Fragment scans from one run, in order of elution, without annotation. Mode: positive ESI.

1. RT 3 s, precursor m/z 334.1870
1) 97.040/41
2) 99.041/14
3) 101.058/51
4) 109.090/24
5) 111.095/19
6) 113.113/22
7) 115.051/29
8) 123.104/18
9) 141.100/16
10) 149.113/23
11) 157.133/16
12) 167.174/17
13) 169.116/21
14) 171.144/38
15) 187.183/11
16) 204.105/16
17) 257.146/15
18) 274.117/10
19) 288.854/10
20) 299.090/30
21) 316.187/33
22) 317.066/100

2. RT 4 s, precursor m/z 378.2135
1) 97.065/58
2) 99.044/100
3) 101.059/38
4) 109.063/31
5) 117.071/32
6) 138.993/66
7) 167.197/31
8) 211.189/32
9) 263.706/29
10) 354.412/28

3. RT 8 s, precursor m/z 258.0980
1) 213.166/8
2) 223.134/4
3) 240.210/23
4) 241.120/100

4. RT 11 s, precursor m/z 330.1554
1) 167.035/6
2) 169.136/13
3) 186.045/16
4) 207.218/8
5) 253.018/10
6) 255.162/4
7) 267.210/7
8) 270.214/7
9) 272.190/4
10) 273.063/5
11) 285.189/8
12) 295.233/11
13) 312.289/29
14) 313.155/100

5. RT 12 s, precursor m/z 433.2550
1) 225.137/8
2) 239.242/10
3) 247.230/9
4) 271.196/8
5) 275.200/17
6) 289.198/24
7) 305.064/8
8) 313.105/14
9) 320.969/40
10) 322.863/21
11) 329.194/10
12) 335.186/11
13) 345.219/21
14) 348.948/11
15) 359.226/24
16) 373.065/25
17) 375.118/20
18) 387.234/10
19) 389.109/24
20) 397.462/14
21) 415.256/90
22) 416.203/100

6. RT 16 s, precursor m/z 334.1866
1) 101.119/40
2) 109.121/22
3) 111.070/20
4) 113.073/21
5) 123.052/18
6) 131.118/10
7) 141.036/10
8) 149.059/20
9) 153.116/7
10) 155.148/12
11) 157.153/20
12) 167.159/11
13) 169.133/26
14) 171.125/41
15) 173.089/8
16) 186.992/8
17) 243.119/10
18) 267.240/13
19) 274.151/10
20) 299.088/21
21) 316.209/35
22) 317.165/100

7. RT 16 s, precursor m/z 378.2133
1) 97.064/66
2) 99.044/84
3) 123.081/52
4) 136.137/43
5) 141.092/74
6) 170.095/35
7) 189.114/37
8) 223.135/49
9) 242.974/39
10) 315.884/42
11) 352.093/40
12) 360.113/100

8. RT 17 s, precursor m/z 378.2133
1) 99.123/19
2) 101.129/12
3) 113.074/10
4) 115.099/18
5) 125.074/8
6) 139.040/11
7) 157.053/10
8) 248.136/27
9) 278.170/8
10) 290.104/13
11) 293.183/18
12) 315.157/14
13) 317.157/10
14) 318.111/10
15) 320.124/15
16) 327.056/8
17) 334.182/9
18) 337.005/9
19) 342.377/19
20) 343.251/31
21) 360.268/100
22) 361.252/94

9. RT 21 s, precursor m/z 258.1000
1) 223.188/9
2) 240.077/25
3) 241.139/100

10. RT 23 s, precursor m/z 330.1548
1) 169.163/6
2) 186.085/12
3) 197.112/4
4) 207.211/17
5) 253.234/14
6) 256.112/4
7) 258.198/8
8) 267.185/14
9) 269.944/7
10) 285.186/12
11) 289.043/4
12) 295.171/20
13) 312.227/31
14) 313.174/100

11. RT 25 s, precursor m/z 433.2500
1) 127.109/11
2) 197.195/20
3) 210.989/11
4) 275.231/16
5) 289.190/35
6) 303.221/14
7) 313.205/20
8) 320.998/44
9) 322.968/24
10) 329.218/14
11) 335.060/16
12) 345.141/37
13) 349.118/15
14) 373.221/43
15) 375.101/28
16) 380.277/11
17) 388.397/19
18) 389.387/16
19) 397.232/18
20) 398.299/13
21) 415.224/100
22) 416.224/68

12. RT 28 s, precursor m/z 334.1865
1) 98.996/15
2) 109.121/21
3) 111.057/23
4) 113.080/27
5) 115.128/19
6) 123.068/11
7) 125.128/7
8) 127.108/7
9) 131.106/7
10) 141.106/7
11) 149.101/22
12) 155.139/9
13) 157.185/10
14) 167.143/15
15) 171.090/34
16) 173.139/7
17) 204.211/7
18) 242.962/7
19) 257.119/18
20) 299.188/22
21) 316.287/22
22) 317.137/100

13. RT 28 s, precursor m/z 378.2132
1) 97.065/90
2) 99.044/100
3) 115.074/65
4) 122.035/38
5) 123.081/54
6) 141.091/43
7) 340.267/34
8) 360.112/89
9) 360.178/38

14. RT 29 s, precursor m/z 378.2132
1) 97.126/13
2) 99.112/25
3) 101.063/11
4) 111.093/25
5) 113.084/33
6) 115.070/25
7) 157.047/33
8) 235.270/11
9) 248.072/17
10) 285.033/21
11) 291.057/18
12) 293.113/27
13) 297.080/12
14) 301.150/13
15) 304.094/11
16) 315.197/22
17) 318.112/30
18) 319.178/16
19) 320.203/12
20) 343.069/67
21) 360.233/100
22) 361.090/61

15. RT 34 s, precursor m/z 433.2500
1) 211.042/9
2) 275.307/17
3) 284.978/6
4) 289.215/11
5) 313.142/13
6) 320.982/25
7) 323.008/22
8) 329.151/10
9) 334.832/7
10) 345.206/25
11) 355.333/6
12) 370.995/9
13) 373.198/40
14) 374.941/23
15) 389.095/19
16) 397.266/20
17) 398.152/14
18) 399.268/8
19) 401.364/9
20) 415.346/89
21) 416.265/100
22) 433.248/73

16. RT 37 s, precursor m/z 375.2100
1) 119.078/6
2) 222.224/6
3) 255.236/10
4) 259.251/7
5) 271.231/10
6) 277.117/9
7) 287.123/14
8) 291.087/7
9) 301.129/10
10) 311.100/7
11) 313.143/7
12) 315.146/24
13) 317.122/25
14) 318.993/23
15) 329.252/13
16) 331.144/16
17) 332.016/8
18) 339.137/10
19) 340.065/17
20) 347.180/19
21) 357.150/100
22) 358.115/54

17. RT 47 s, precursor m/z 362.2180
1) 99.046/16
2) 101.124/7
3) 113.025/12
4) 123.090/5
5) 157.109/11
6) 179.125/4
7) 215.185/5
8) 284.908/7
9) 295.154/5
10) 299.203/9
11) 302.099/10
12) 317.071/6
13) 319.302/5
14) 326.262/6
15) 327.196/19
16) 344.209/36
17) 345.164/100

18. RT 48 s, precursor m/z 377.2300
1) 133.020/7
2) 193.118/9
3) 219.257/8
4) 249.096/8
5) 257.089/10
6) 263.085/7
7) 288.999/8
8) 292.002/8
9) 293.286/8
10) 303.074/10
11) 305.127/7
12) 315.134/8
13) 317.003/49
14) 319.230/14
15) 323.182/6
16) 331.295/18
17) 333.040/13
18) 341.129/13
19) 342.110/19
20) 345.335/8
21) 359.240/100
22) 360.174/32

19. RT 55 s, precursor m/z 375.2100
1) 189.037/10
2) 209.174/10
3) 223.131/10
4) 247.254/10
5) 258.898/9
6) 271.003/20
7) 273.133/8
8) 287.151/17
9) 293.065/9
10) 299.173/8
11) 315.119/26
12) 317.170/9
13) 319.116/18
14) 329.221/12
15) 331.144/20
16) 332.013/7
17) 333.151/13
18) 339.264/17
19) 340.175/13
20) 347.213/13
21) 357.202/100
22) 358.332/79

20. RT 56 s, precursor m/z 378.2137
1) 97.065/100
2) 99.044/91
3) 101.060/75
4) 115.075/71
5) 123.082/67
6) 126.941/56
7) 200.236/57
8) 360.111/91
9) 360.220/59

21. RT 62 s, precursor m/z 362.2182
1) 97.100/11
2) 99.049/12
3) 100.984/4
4) 111.148/7
5) 113.014/11
6) 115.033/7
7) 123.128/7
8) 157.178/9
9) 277.191/5
10) 285.278/5
11) 299.092/11
12) 301.969/8
13) 303.182/7
14) 304.137/4
15) 317.315/7
16) 318.174/4
17) 319.220/4
18) 327.093/24
19) 344.345/31
20) 345.156/100

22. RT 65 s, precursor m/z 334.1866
1) 97.109/39
2) 101.102/34
3) 109.134/15
4) 111.022/10
5) 113.132/27
6) 115.132/27
7) 123.088/16
8) 125.155/9
9) 131.076/19
10) 141.032/14
11) 149.148/18
12) 155.088/11
13) 157.111/16
14) 165.107/10
15) 167.132/18
16) 169.158/43
17) 171.098/43
18) 204.232/13
19) 257.226/21
20) 299.197/27
21) 316.269/48
22) 317.153/100

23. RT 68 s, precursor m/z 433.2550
1) 123.063/8
2) 127.158/9
3) 261.141/9
4) 275.301/15
5) 289.201/19
6) 313.180/14
7) 319.117/11
8) 320.886/37
9) 322.836/20
10) 335.191/11
11) 345.066/18
12) 356.203/9
13) 359.251/14
14) 372.955/34
15) 374.054/11
16) 375.142/21
17) 387.218/13
18) 388.879/16
19) 391.001/18
20) 397.261/25
21) 415.190/100
22) 416.274/77

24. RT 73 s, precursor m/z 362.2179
1) 97.084/9
2) 99.121/15
3) 101.127/5
4) 113.137/9
5) 115.136/5
6) 157.109/11
7) 232.168/8
8) 285.188/5
9) 299.138/5
10) 302.120/5
11) 303.161/5
12) 317.121/6
13) 319.151/5
14) 327.205/21
15) 344.218/14
16) 345.137/100

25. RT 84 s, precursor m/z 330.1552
1) 169.062/5
2) 186.211/12
3) 207.092/17
4) 245.033/5
5) 253.187/16
6) 256.133/7
7) 266.314/4
8) 267.233/6
9) 270.035/4
10) 271.021/9
11) 272.258/8
12) 284.155/7
13) 285.179/11
14) 294.010/8
15) 295.164/11
16) 312.348/33
17) 313.149/100

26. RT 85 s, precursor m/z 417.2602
1) 181.124/11
2) 197.123/9
3) 229.190/9
4) 269.135/10
5) 285.143/18
6) 297.118/9
7) 319.124/11
8) 329.222/35
9) 343.222/13
10) 345.098/13
11) 355.202/9
12) 357.224/25
13) 358.051/10
14) 359.227/27
15) 361.197/29
16) 372.426/10
17) 381.189/14
18) 382.243/11
19) 385.018/9
20) 399.161/100
21) 400.241/48
22) 400.965/28

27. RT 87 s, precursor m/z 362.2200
1) 99.037/12
2) 101.112/6
3) 113.116/8
4) 123.163/5
5) 157.115/8
6) 285.296/8
7) 299.118/5
8) 302.208/8
9) 303.085/5
10) 327.193/16
11) 344.239/22
12) 345.187/100

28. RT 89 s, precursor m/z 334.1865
1) 95.074/12
2) 99.006/24
3) 101.024/38
4) 111.071/19
5) 113.148/30
6) 115.127/36
7) 123.018/23
8) 125.056/9
9) 131.065/14
10) 141.136/15
11) 149.140/21
12) 157.039/9
13) 167.064/25
14) 169.132/29
15) 171.097/40
16) 204.249/10
17) 257.125/13
18) 274.145/10
19) 298.204/8
20) 299.167/22
21) 316.224/35
22) 317.187/100

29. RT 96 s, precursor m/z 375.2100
1) 133.137/8
2) 155.170/8
3) 191.163/8
4) 249.197/8
5) 256.978/9
6) 273.143/8
7) 277.167/8
8) 287.098/26
9) 291.038/14
10) 298.123/12
11) 313.137/11
12) 315.088/20
13) 317.068/27
14) 319.117/15
15) 322.282/8
16) 329.257/8
17) 331.199/10
18) 333.109/10
19) 339.382/12
20) 340.220/14
21) 357.149/100
22) 358.180/54

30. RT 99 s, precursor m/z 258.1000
1) 216.243/4
2) 223.120/12
3) 240.012/21
4) 241.105/100

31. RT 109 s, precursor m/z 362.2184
1) 99.043/16
2) 111.112/6
3) 123.135/12
4) 137.074/4
5) 141.067/6
6) 157.064/10
7) 181.134/5
8) 232.179/8
9) 281.072/4
10) 285.255/7
11) 299.278/12
12) 302.176/19
13) 303.167/6
14) 318.118/5
15) 319.080/5
16) 326.389/5
17) 327.224/19
18) 333.150/5
19) 344.247/25
20) 345.213/100

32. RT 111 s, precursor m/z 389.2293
1) 123.015/6
2) 225.060/7
3) 256.050/6
4) 257.219/10
5) 299.172/7
6) 301.089/10
7) 305.066/9
8) 313.210/6
9) 326.215/7
10) 327.251/6
11) 329.165/36
12) 330.121/6
13) 331.024/13
14) 333.245/8
15) 343.289/11
16) 345.198/19
17) 347.141/10
18) 353.186/11
19) 354.265/20
20) 361.360/10
21) 371.180/85
22) 372.227/100

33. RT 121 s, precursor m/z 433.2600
1) 133.074/10
2) 211.053/10
3) 255.234/10
4) 275.255/10
5) 289.221/14
6) 315.138/8
7) 320.941/34
8) 322.916/23
9) 329.205/10
10) 333.181/9
11) 345.157/24
12) 370.361/10
13) 373.197/43
14) 374.092/13
15) 375.180/17
16) 387.184/15
17) 389.121/18
18) 397.133/17
19) 398.228/18
20) 405.190/9
21) 415.135/100
22) 416.158/93

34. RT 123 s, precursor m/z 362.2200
1) 97.035/7
2) 99.034/10
3) 101.101/4
4) 111.115/5
5) 113.127/11
6) 123.145/7
7) 157.127/8
8) 169.132/6
9) 232.134/7
10) 267.095/4
11) 285.096/4
12) 287.709/5
13) 299.138/5
14) 302.177/10
15) 303.186/5
16) 304.820/5
17) 317.130/4
18) 318.265/5
19) 327.303/18
20) 339.760/11
21) 344.168/31
22) 345.148/100

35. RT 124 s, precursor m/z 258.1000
1) 198.085/5
2) 212.093/5
3) 223.157/13
4) 240.191/21
5) 241.096/100

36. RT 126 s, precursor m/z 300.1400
1) 180.986/5
2) 254.141/6
3) 264.069/5
4) 282.254/30
5) 283.166/100

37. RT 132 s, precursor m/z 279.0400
1) 149.005/6
2) 183.031/50
3) 195.160/9
4) 197.068/51
5) 201.046/64
6) 205.048/25
7) 215.060/85
8) 228.973/16
9) 236.076/20
10) 242.982/22
11) 246.965/58
12) 261.033/100

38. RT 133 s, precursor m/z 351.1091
1) 171.150/22
2) 172.190/6
3) 218.089/17
4) 219.199/12
5) 239.220/6
6) 267.191/5
7) 291.143/14
8) 293.061/100
9) 305.318/7
10) 308.179/15
11) 315.238/8
12) 319.162/14
13) 332.293/11
14) 333.228/78
15) 334.268/10

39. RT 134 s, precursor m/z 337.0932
1) 123.147/7
2) 172.083/5
3) 193.067/5
4) 235.092/7
5) 249.176/10
6) 253.245/17
7) 259.159/8
8) 263.169/4
9) 273.276/5
10) 277.178/15
11) 279.128/15
12) 291.259/14
13) 292.137/5
14) 293.069/31
15) 294.211/31
16) 295.169/11
17) 301.185/9
18) 305.141/14
19) 309.219/6
20) 318.245/8
21) 319.147/100
22) 320.235/12

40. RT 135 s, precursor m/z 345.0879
1) 327.240/22
2) 328.220/100

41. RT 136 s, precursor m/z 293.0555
1) 197.031/38
2) 215.061/100
3) 242.999/15
4) 261.039/98
5) 275.004/53

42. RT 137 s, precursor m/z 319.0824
1) 109.061/25
2) 133.176/35
3) 144.120/11
4) 157.170/26
5) 194.977/11
6) 199.182/17
7) 201.110/31
8) 213.069/12
9) 223.017/23
10) 229.237/25
11) 249.156/24
12) 258.101/13
13) 259.083/15
14) 272.113/11
15) 274.308/14
16) 275.313/51
17) 275.939/23
18) 276.890/19
19) 283.272/21
20) 301.043/39
21) 302.205/100
22) 310.140/15

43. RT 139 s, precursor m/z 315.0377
1) 136.081/11
2) 187.084/9
3) 219.106/5
4) 269.286/5
5) 282.997/100
6) 284.997/4
7) 296.232/9
8) 297.218/27
9) 298.087/18

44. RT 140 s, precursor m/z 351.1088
1) 123.081/7
2) 171.100/76
3) 180.995/7
4) 209.169/18
5) 210.202/64
6) 211.236/13
7) 215.165/6
8) 219.114/12
9) 222.990/6
10) 247.007/10
11) 267.274/10
12) 291.312/22
13) 293.087/100
14) 304.243/10
15) 308.310/35
16) 314.119/12
17) 316.200/6
18) 318.336/10
19) 319.038/29
20) 332.252/33
21) 333.342/60
22) 342.173/14

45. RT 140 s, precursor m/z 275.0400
1) 97.005/11
2) 117.010/79
3) 147.021/52
4) 149.036/23
5) 165.031/24
6) 179.047/20
7) 197.058/29
8) 213.008/20
9) 243.019/100

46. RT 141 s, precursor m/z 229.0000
1) 116.966/13
2) 146.987/34
3) 164.997/100
4) 198.960/7
5) 210.868/6

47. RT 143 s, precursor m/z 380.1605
1) 114.122/10
2) 165.945/14
3) 202.131/5
4) 223.200/25
5) 249.295/6
6) 261.057/15
7) 267.243/19
8) 269.274/10
9) 293.053/100
10) 302.206/7
11) 320.258/39
12) 321.236/12
13) 322.182/12
14) 329.393/7
15) 338.294/8
16) 344.325/6
17) 345.215/9
18) 347.298/10
19) 348.301/18
20) 361.354/16
21) 362.235/60
22) 363.160/21

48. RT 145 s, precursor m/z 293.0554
1) 197.034/37
2) 215.055/100
3) 242.974/17
4) 261.003/94
5) 275.026/57

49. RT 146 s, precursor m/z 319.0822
1) 96.101/10
2) 133.113/23
3) 138.041/9
4) 140.998/9
5) 157.092/11
6) 169.017/13
7) 175.113/6
8) 177.053/9
9) 219.174/6
10) 230.083/6
11) 241.253/9
12) 259.095/100
13) 265.248/12
14) 273.104/9
15) 276.108/17
16) 277.055/18
17) 280.953/9
18) 283.187/12
19) 287.202/43
20) 300.340/13
21) 301.193/58
22) 302.219/29

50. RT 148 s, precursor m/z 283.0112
1) 89.073/7
2) 133.040/12
3) 177.065/11
4) 195.166/2
5) 221.228/1
6) 239.157/2
7) 265.225/2
8) 283.012/100

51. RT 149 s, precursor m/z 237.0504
1) 104.102/5
2) 118.969/30
3) 205.010/100
4) 219.149/21
5) 220.268/7

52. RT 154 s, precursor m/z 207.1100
1) 108.118/8
2) 111.094/6
3) 121.122/57
4) 123.110/21
5) 133.108/47
6) 137.111/11
7) 143.066/6
8) 144.013/6
9) 147.131/24
10) 149.171/12
11) 161.192/18
12) 163.184/8
13) 164.053/45
14) 165.185/61
15) 166.017/4
16) 178.117/4
17) 179.180/13
18) 188.166/11
19) 189.194/100
20) 190.199/21

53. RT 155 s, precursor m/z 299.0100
1) 105.041/14
2) 135.056/26
3) 139.052/12
4) 155.117/10
5) 195.052/11
6) 199.119/43
7) 203.122/9
8) 211.200/27
9) 216.171/14
10) 217.042/94
11) 221.123/22
12) 224.213/22
13) 225.116/9
14) 235.170/28
15) 239.208/32
16) 251.295/10
17) 253.230/18
18) 255.093/31
19) 263.168/9
20) 267.100/100
21) 281.161/81
22) 282.100/11

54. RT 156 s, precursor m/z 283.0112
1) 89.121/52
2) 133.116/82
3) 153.055/7
4) 177.131/100
5) 195.245/16
6) 199.104/7
7) 207.059/5
8) 209.182/12
9) 221.184/6
10) 223.220/14
11) 237.194/6
12) 239.281/13
13) 249.202/6
14) 250.231/4
15) 251.146/13
16) 265.290/18
17) 266.257/8

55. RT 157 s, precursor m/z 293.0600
1) 128.925/18
2) 197.017/42
3) 215.071/96
4) 243.003/20
5) 260.993/100
6) 275.054/63

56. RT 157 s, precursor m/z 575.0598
1) 246.924/5
2) 283.011/93
3) 315.038/100
4) 493.113/11

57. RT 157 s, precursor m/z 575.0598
1) 283.012/92
2) 315.059/100
3) 411.019/5
4) 493.012/15
5) 531.041/4

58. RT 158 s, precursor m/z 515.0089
1) 104.992/33
2) 186.996/100
3) 268.999/47

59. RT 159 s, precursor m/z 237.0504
1) 118.998/15
2) 177.205/6
3) 204.981/100
4) 219.083/14

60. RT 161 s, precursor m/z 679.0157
1) 104.992/11
2) 186.996/49
3) 268.999/100

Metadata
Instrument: LTQ Velos ETD
This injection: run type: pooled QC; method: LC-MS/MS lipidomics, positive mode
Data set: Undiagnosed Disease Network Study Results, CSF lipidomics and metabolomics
